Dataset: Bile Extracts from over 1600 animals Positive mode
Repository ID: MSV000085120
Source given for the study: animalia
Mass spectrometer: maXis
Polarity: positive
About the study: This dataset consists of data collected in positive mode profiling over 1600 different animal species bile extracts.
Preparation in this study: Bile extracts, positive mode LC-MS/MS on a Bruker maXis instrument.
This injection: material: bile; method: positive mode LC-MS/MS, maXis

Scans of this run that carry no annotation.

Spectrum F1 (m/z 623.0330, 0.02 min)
540.0049|999
623.0308|933
477.9870|372
558.0190|349
475.9947|231
393.9689|230
455.9877|178
413.9776|166
541.0089|136
331.9534|133
415.9690|131
351.9583|96
289.9430|68
395.9666|58
291.9380|57
478.9857|56
373.9643|55
457.9826|54
290.9284|52
416.9543|46
287.9499|45
269.9342|44
245.9375|44
333.9488|42
391.9765|42
329.9593|41
476.9974|37
274.9333|36

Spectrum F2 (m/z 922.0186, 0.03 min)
922.0235|999
644.0117|88
503.9283|53
742.7546|47
409.3340|44

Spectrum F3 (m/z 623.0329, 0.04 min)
540.0056|999
623.0333|947
477.9894|411
558.0189|379
475.9937|238
393.9709|227
455.9926|157
413.9745|152
415.9728|150
541.0070|128
331.9525|112
351.9660|87
289.9451|72
478.9863|67
457.9793|56
333.9541|51
353.9558|50
290.9279|47
352.9468|46
311.9445|43
287.9481|42
274.9374|40
245.9406|39
269.9436|39
559.0236|38
291.9373|38
309.9510|38
329.9547|38

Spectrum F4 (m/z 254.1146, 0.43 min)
254.1144|999
195.1146|200
151.0798|130
165.1026|114
137.0450|104
208.1087|93
145.0757|88
179.1053|72
162.0998|72
136.0667|68
121.0868|62
226.1277|61
190.0976|60
108.0860|57
150.1117|53

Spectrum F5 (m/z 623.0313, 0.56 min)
540.0070|999
623.0312|829
477.9870|429
558.0134|313
475.9943|209
393.9722|195
455.9880|185
415.9713|132
541.0067|131
413.9741|110
331.9518|91
289.9444|75
351.9587|74
457.9877|68
373.9603|50
478.9758|49
395.9710|49
353.9531|46
329.9640|42
559.0202|40
352.9453|38
290.9281|38
391.9731|35
206.9694|35
269.9415|33
311.9423|33
333.9488|32
287.9498|32

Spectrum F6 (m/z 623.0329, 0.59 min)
540.0047|999
623.0325|915
558.0186|369
477.9863|358
393.9681|233
455.9854|197
475.9958|187
415.9738|178
541.0118|165
331.9514|127
413.9772|116
351.9568|99
289.9429|75
287.9477|73
353.9534|58
457.9749|55
478.9898|52
559.0164|52
333.9426|50
395.9629|47
269.9396|45
125.9916|44
290.9272|44
371.9706|43
373.9694|41
291.9423|41
391.9714|38
602.0148|37

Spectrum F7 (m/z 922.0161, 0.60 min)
922.0161|999
643.9775|54
515.9657|47
191.0147|45
659.1274|45
594.5634|44

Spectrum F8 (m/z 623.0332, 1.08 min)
623.0295|999
540.0060|994
477.9890|430
558.0193|337
393.9705|301
475.9947|266
455.9879|234
413.9766|156
415.9700|153
541.0118|140
331.9524|113
457.9831|100
289.9420|97
351.9626|88
269.9374|75
353.9518|58
395.9678|54
373.9622|53
559.0091|52
329.9547|51
354.9321|51
290.9267|50
125.9938|50
309.9526|49
287.9471|48
311.9504|47
352.9435|47
557.9365|45

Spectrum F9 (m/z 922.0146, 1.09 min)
922.0099|999
301.1137|78
140.0625|62
144.0667|57
525.9254|53
540.2662|53

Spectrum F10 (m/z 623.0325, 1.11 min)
540.0062|999
623.0309|960
477.9892|418
558.0181|309
475.9937|266
393.9716|261
415.9718|196
455.9856|192
413.9782|170
541.0076|147
331.9534|134
351.9615|100
457.9815|64
478.9836|61
289.9462|59
353.9525|48
559.0190|48
125.9941|43
329.9600|41
395.9655|41
333.9484|40
309.9540|38
291.9421|37
287.9434|37
204.9711|36
373.9657|36
290.9256|35
371.9697|35

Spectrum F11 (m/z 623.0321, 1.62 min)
540.0040|999
623.0339|898
558.0172|375
477.9877|356
475.9931|227
455.9892|221
393.9705|188
413.9788|159
331.9561|133
415.9707|121
541.0076|118
351.9610|113
289.9424|76
457.9776|69
539.9052|59
290.9318|55
353.9578|53
478.9932|49
373.9696|47
395.9656|47
391.9771|46
559.0215|45
287.9503|42
333.9500|40
204.9743|40
309.9518|40
269.9453|38
354.9387|38

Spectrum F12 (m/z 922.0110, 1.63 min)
922.0079|999
302.9809|46
301.0126|44

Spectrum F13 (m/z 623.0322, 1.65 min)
540.0058|999
623.0317|932
477.9896|396
558.0172|354
393.9727|240
475.9937|229
455.9882|208
413.9766|145
331.9531|145
415.9733|126
541.0165|118
457.9837|99
478.9778|64
351.9545|63
395.9663|53
289.9439|52
125.9938|46
353.9549|44
291.9371|44
391.9788|42
287.9474|40
333.9493|39
204.9743|38
373.9693|36
292.9250|35
329.9558|34
456.9848|34
416.9573|34

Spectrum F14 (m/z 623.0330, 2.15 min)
540.0072|999
623.0306|990
477.9893|468
558.0185|377
475.9953|247
393.9706|239
455.9871|207
415.9708|143
541.0042|138
331.9576|120
413.9753|115
457.9825|86
289.9413|85
351.9625|72
478.9846|59
269.9364|58
333.9511|56
291.9314|55
290.9291|52
373.9622|46
353.9524|45
395.9661|44
329.9584|44
309.9498|43
559.0151|41
411.9796|39
416.9467|39
371.9719|38

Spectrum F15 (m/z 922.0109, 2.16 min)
922.0189|999
789.9932|82
643.9992|64
565.9427|61
301.1216|59
639.8644|59
502.8249|55
302.1362|52

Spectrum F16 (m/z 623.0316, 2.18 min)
623.0340|999
540.0054|975
477.9882|396
558.0140|379
393.9703|249
475.9890|239
455.9889|188
413.9770|180
415.9666|152
541.0090|129
351.9597|122
331.9536|110
457.9853|85
289.9398|75
559.0234|58
352.9455|57
353.9528|56
478.9938|56
478.9680|53
204.9733|53
329.9590|52
291.9398|49
395.9649|49
269.9352|44
391.9749|43
333.9513|43
290.9251|43
125.9916|41

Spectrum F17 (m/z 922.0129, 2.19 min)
922.0080|999
644.0078|82
677.9493|53
317.0464|49
695.6747|48

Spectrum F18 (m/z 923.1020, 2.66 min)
301.0715|999
302.0749|329
644.0219|99
300.9991|69
226.0211|57
301.1286|40
303.0531|40
227.2272|37

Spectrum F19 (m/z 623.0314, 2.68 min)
540.0061|999
623.0326|809
477.9888|392
558.0183|297
393.9711|234
475.9911|200
455.9874|179
415.9741|142
413.9753|141
541.0089|120
331.9544|108
289.9415|80
351.9568|59
457.9804|52
478.9810|52
287.9507|50
269.9355|50
329.9592|47
353.9523|45
395.9598|44
311.9441|43
204.9724|42
291.9389|39
373.9662|38
352.9435|36
476.9893|36
290.9296|35
354.9398|32

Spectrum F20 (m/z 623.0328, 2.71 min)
540.0055|999
623.0312|929
477.9896|388
558.0168|286
393.9715|221
475.9970|197
455.9853|171
413.9731|136
415.9706|129
331.9527|110
541.0068|107
353.9537|87
351.9573|83
289.9416|75
457.9800|72
478.9873|61
373.9622|60
559.0228|52
269.9396|49
352.9497|45
329.9641|45
411.9867|44
290.9274|41
333.9476|39
391.9745|38
125.9911|37
349.9588|37
395.9692|36

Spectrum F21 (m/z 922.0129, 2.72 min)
922.0096|999
301.0612|139
677.9800|72
790.0032|62
168.0754|59
302.0568|52
460.9279|46
917.9086|46
576.8553|45
555.9575|44

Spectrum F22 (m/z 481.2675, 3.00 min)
481.2620|999
417.1025|32
336.9631|32
333.8277|26
299.0343|24

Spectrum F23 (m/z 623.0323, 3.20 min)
540.0067|999
623.0322|860
558.0144|341
477.9901|334
393.9718|234
475.9901|219
455.9868|203
413.9800|137
541.0057|128
415.9706|121
331.9544|108
351.9648|97
457.9863|69
353.9575|67
478.9888|47
287.9450|46
475.9297|46
291.9356|44
289.9438|43
333.9482|43
416.9440|42
125.9922|39
290.9219|39
329.9505|38
395.9585|38
274.9391|37
269.9391|36
373.9506|36

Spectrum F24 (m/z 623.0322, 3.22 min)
540.0070|999
623.0305|937
477.9872|352
558.0176|350
393.9694|243
455.9886|221
475.9924|207
415.9720|177
413.9742|150
541.0078|144
331.9471|102
351.9625|93
289.9420|83
457.9837|67
395.9665|63
478.9847|53
125.9903|50
353.9521|49
287.9469|48
204.9725|47
290.9297|46
329.9583|45
373.9628|43
391.9729|38
414.9587|35
354.9478|34
559.0021|34
309.9550|33

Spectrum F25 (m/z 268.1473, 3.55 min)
184.0753|999
250.1911|633
104.1015|198
125.0013|137
139.0701|118
138.0671|115
208.1329|95
140.0820|91
105.1112|89
194.1527|89
180.1771|84
185.0741|79
208.1591|68
183.9936|51
251.1951|47
121.1234|46
194.1238|42
166.0969|37
126.0717|35
140.0592|33

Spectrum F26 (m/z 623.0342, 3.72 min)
540.0057|999
623.0306|986
477.9880|433
558.0184|318
393.9695|251
475.9913|210
455.9903|196
415.9718|170
413.9779|152
331.9509|136
541.0061|112
457.9815|89
351.9647|86
289.9427|81
478.9861|77
373.9608|65
353.9539|58
395.9651|54
290.9246|51
333.9553|49
329.9554|46
352.9370|45
269.9338|45
291.9395|44
287.9485|43
309.9472|43
204.9731|42
411.9739|40

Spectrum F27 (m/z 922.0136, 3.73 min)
922.0164|999
301.1260|113
789.9896|65
713.9814|59
677.4192|54
185.1259|53
247.8786|52

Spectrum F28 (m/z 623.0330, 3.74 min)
540.0043|999
623.0334|926
477.9884|403
558.0197|310
393.9698|242
475.9939|234
455.9855|189
413.9754|163
541.0058|136
415.9733|135
331.9533|119
351.9625|82
373.9634|64
457.9892|58
290.9315|56
478.9839|52
395.9675|52
289.9409|48
204.9769|47
476.9884|46
559.0172|46
353.9580|45
287.9493|44
329.9601|40
352.9373|39
411.9835|39
349.9638|39
539.8659|35

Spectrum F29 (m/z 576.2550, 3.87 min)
576.2621|999
574.2437|177
574.2234|158
574.1652|79
257.1305|48
136.0650|48
120.0701|46
115.0954|43
157.0855|42
454.3130|42
573.2249|41
521.2042|38
437.2535|35
451.2825|34

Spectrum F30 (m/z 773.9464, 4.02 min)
462.2659|999
480.2764|430
463.2690|295
498.2873|280
337.2516|159
481.2795|127
516.2979|109
464.2680|90
499.2902|81
338.2552|40
482.2774|37
517.3020|32
319.2409|28
500.2888|28

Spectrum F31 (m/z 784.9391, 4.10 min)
538.2798|999
462.2648|932
480.2756|361
539.2825|289
463.2710|285
498.2890|211
520.2714|200
337.2510|154
481.2815|112
540.2808|107
502.2608|95
413.2673|87
516.2994|78
521.2745|74
464.2657|66
395.2585|58
484.2455|45
482.2758|44
499.2926|41
517.2995|32
338.2574|31
319.2395|30
541.2907|25
126.0225|24
503.2596|21

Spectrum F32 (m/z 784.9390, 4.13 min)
538.2792|999
462.2665|908
480.2738|346
539.2811|342
463.2676|261
520.2719|206
498.2890|202
337.2520|165
481.2778|127
502.2534|114
540.2797|93
413.2653|83
516.2977|82
464.2652|80
521.2749|75
499.2885|71
338.2535|43
482.2746|35
503.2641|34
319.2379|34
484.2508|32
395.2438|29
517.2961|26
414.2689|25
500.2857|24
522.2751|24
541.2866|23

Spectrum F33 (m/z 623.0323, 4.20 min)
540.0060|999
623.0323|903
477.9891|391
558.0169|346
475.9924|234
393.9711|227
455.9856|195
413.9752|169
415.9723|150
331.9541|136
541.0096|128
351.9600|87
289.9448|79
457.9840|71
353.9538|59
329.9609|54
333.9508|47
291.9388|46
373.9644|45
559.0239|45
274.9327|43
290.9276|43
391.9764|43
125.9928|42
287.9474|42
478.9917|42
311.9482|40
269.9379|39

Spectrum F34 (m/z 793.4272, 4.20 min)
462.2678|999
538.2819|339
480.2783|306
463.2713|272
337.2534|203
498.2859|169
500.2180|124
464.2637|117
481.2799|102
554.2462|92
520.2696|90
560.2651|87
539.2887|85
338.2526|78
516.2966|62
499.2914|58
518.2274|53
502.2694|41
482.2909|39
413.2715|38
319.2367|37
540.2820|31
462.1167|29
501.2275|28
521.2758|26
536.2402|25
502.1985|25
199.1466|24

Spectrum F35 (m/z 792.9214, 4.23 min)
462.2655|999
480.2788|404
538.2810|372
463.2704|299
337.2502|169
498.2794|159
500.2198|156
520.2725|118
481.2797|114
560.2635|105
554.2429|102
464.2662|96
539.2865|63
338.2606|61
499.2965|61
502.2631|51
319.2458|50
501.2176|47
516.2894|46
518.2282|45
462.1200|30
521.2749|28
482.2772|28
517.2980|27
413.2603|27
465.2698|27
500.2806|26
462.1609|26

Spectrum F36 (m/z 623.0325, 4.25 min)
540.0072|999
623.0311|889
477.9880|379
558.0176|317
475.9952|245
393.9703|238
455.9875|199
413.9745|148
415.9742|129
541.0068|112
331.9538|109
351.9606|95
289.9432|71
457.9853|62
287.9489|52
478.9908|51
353.9580|49
291.9394|49
373.9626|48
329.9584|46
269.9378|46
311.9450|45
395.9698|45
290.9286|45
125.9929|43
309.9522|40
559.0198|38
333.9485|37

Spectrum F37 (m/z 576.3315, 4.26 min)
462.2666|999
337.2509|440
463.2732|334
126.0235|175
227.1438|169
338.2525|146
199.1466|107
319.2443|105
208.0677|100
464.2684|93
480.2608|82
227.1799|80
319.2162|72
187.1513|68
213.1620|61
209.1271|59
228.1442|57
320.2464|52
462.1689|50
161.1398|49
352.1536|47
183.1160|46
119.0873|45
255.1792|45
201.1575|44
185.1300|44
241.1715|43
354.1761|41

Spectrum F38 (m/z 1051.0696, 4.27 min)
538.2807|999
480.2766|379
462.2656|358
498.2875|343
516.2979|252
539.2849|210
463.2710|151
1031.5994|136
481.2817|127
517.2972|108
1032.5995|104
520.2756|86
499.2953|79
540.2820|58
560.2625|55
1033.5298|49
1033.5956|46
464.2665|45
482.2774|40
500.2802|35
533.3187|32
337.2567|27
413.2648|23
521.2690|21

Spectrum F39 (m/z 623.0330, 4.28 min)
540.0068|999
623.0317|947
477.9893|404
558.0173|347
393.9706|243
475.9935|240
455.9880|224
413.9783|165
415.9718|152
541.0097|128
331.9542|117
351.9625|91
289.9432|81
457.9849|68
478.9851|58
353.9581|51
291.9415|50
290.9286|48
287.9467|46
559.0184|46
395.9690|45
373.9629|43
333.9521|41
352.9429|38
292.9185|37
329.9589|37
349.9660|36
391.9766|34

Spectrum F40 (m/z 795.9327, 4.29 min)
538.2821|999
462.2650|969
463.2692|407
480.2814|356
539.2864|272
560.2634|249
337.2523|200
498.2920|184
520.2703|173
481.2783|126
500.2180|119
502.2604|102
464.2727|98
521.2716|87
540.2829|82
319.2388|76
413.2716|69
561.2543|55
501.2137|51
516.2999|51
338.2598|45
518.2337|44
517.3058|43
499.2903|43
554.2433|40
395.2622|33
480.1978|33
482.2856|33

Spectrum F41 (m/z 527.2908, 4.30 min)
462.2688|999
337.2524|505
148.0043|356
520.2686|348
484.2524|314
502.2614|257
463.2678|215
413.2673|210
319.2369|152
395.2560|143
338.2537|127
480.2759|117
485.2519|107
503.2651|106
521.2809|104
464.2706|100
414.2747|83
208.0611|77
213.1707|77
227.1447|76
126.0208|68
227.1833|66
484.1872|66
205.1235|65
199.1504|63
209.1310|61
320.2429|60
377.2436|56

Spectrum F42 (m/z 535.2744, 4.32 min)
462.2664|999
484.2477|701
148.0045|652
502.2583|584
413.2663|519
520.2744|464
395.2542|458
337.2502|454
463.2700|393
338.2541|165
480.2796|145
500.2113|141
319.2418|133
464.2610|110
518.2237|107
227.1439|99
359.2344|92
208.0649|81
485.2580|80
159.1159|73
199.1482|68
126.0217|67
213.1629|65
377.2415|61
227.1813|55
463.2044|53
397.3077|50
503.2638|49

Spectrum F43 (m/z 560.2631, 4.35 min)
560.2633|999
557.2576|58
558.2390|56
555.2528|44
337.2521|41
554.2398|36
524.2368|33
554.1892|33
253.1923|22
525.2576|20
126.0265|19
338.2484|19
148.0054|18
506.1768|17
317.2309|16
395.2451|16
507.2403|16
264.1771|15
516.1737|15
557.1791|14
544.3830|14
337.2268|13
455.3038|13
242.0124|13
522.1636|13
147.1202|13
121.0696|13
190.1265|12

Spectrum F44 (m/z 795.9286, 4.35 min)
538.2791|999
462.2692|987
539.2869|293
337.2541|281
520.2662|280
480.2749|278
463.2782|261
560.2580|259
498.2854|180
464.2702|167
540.2711|149
413.2667|131
338.2531|106
538.1976|103
481.2773|101
500.2137|101
521.2625|100
561.2665|95
539.2221|91
502.2622|86
463.2075|64
499.2864|64
352.1652|63
562.2469|60
484.2586|54
522.2756|49
554.2328|47
395.2520|44

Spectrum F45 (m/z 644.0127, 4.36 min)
554.2434|999
644.0085|215
555.2568|166
572.2695|126
462.2661|102
184.0724|86
554.1208|72
556.2359|71
256.1263|70
573.2402|68
114.0709|65
195.1309|59
469.4022|59
413.3224|58
555.1300|54
480.2341|54
593.3014|54
556.1964|53

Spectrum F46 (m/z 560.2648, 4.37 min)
560.2628|999
524.2358|51
554.2483|44
337.2626|21
557.2632|15
558.2451|15
477.3177|15
556.2594|14
506.1895|13
522.2239|13
557.2164|12
170.0519|11
211.1506|11
244.0308|11
556.2212|11
147.9894|11
500.2100|11
506.2502|10
542.2742|9
313.0775|8
522.2797|8
244.1754|8
558.1874|8
335.2395|8
540.1500|8
333.2539|8
340.2263|8
440.0623|8

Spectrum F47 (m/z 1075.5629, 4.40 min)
560.2635|999
538.2825|482
561.2635|306
539.2853|261
462.2616|141
1075.5662|113
562.2612|111
520.2736|110
521.2758|100
337.2524|66
480.2723|62
540.2725|57
463.2717|55
560.1357|53
538.2021|52
1073.5002|48
522.2886|44
516.3112|41
554.2737|39
464.2789|39
114.0622|39
504.2502|38
561.1832|33
503.2614|31
542.2449|30
498.2762|29
413.2444|28
1053.5884|28

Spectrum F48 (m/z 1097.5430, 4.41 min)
1097.5303|999
560.2570|410
538.2567|295
561.2767|196
539.2954|153
1093.5143|131
1076.5482|107
1094.5431|90
1092.4731|89
480.2769|89
1095.5413|87
1075.5331|86
562.2557|85
1091.5164|85
560.2121|79
516.3080|71
563.2656|69
1095.4768|69
561.1875|63
462.2581|62
1076.4888|58
1020.5796|57
562.2003|56
1077.5433|56
517.2708|52
1077.4889|52
1091.4023|52
337.2518|51

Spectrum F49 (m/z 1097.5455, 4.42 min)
560.2650|999
1097.5461|780
561.2661|372
538.2838|227
462.2650|130
554.2404|122
562.2729|115
1093.5162|112
1091.5004|99
1092.5422|94
520.2923|86
580.3306|67
581.3135|65
520.2542|64
1078.5643|60
1092.4910|58
498.2606|56
541.2860|56
562.1974|54
1077.5768|54
499.2958|52
578.3240|52
542.2433|51
1076.5676|51
582.2709|48
407.2801|47
1083.5156|45
521.2777|44

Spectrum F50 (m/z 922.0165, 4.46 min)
922.0089|999
560.2619|213
561.2709|62
869.8171|62
576.2355|61
789.9609|60
372.1674|59
482.2557|59
240.1382|58
608.1845|54
539.3063|52

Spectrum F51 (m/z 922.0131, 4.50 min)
922.0100|999
560.2448|202
575.2861|52
462.2604|52
789.9120|50
457.3603|49
319.2428|48
848.2323|48
554.2363|47
574.3055|47
337.2632|45
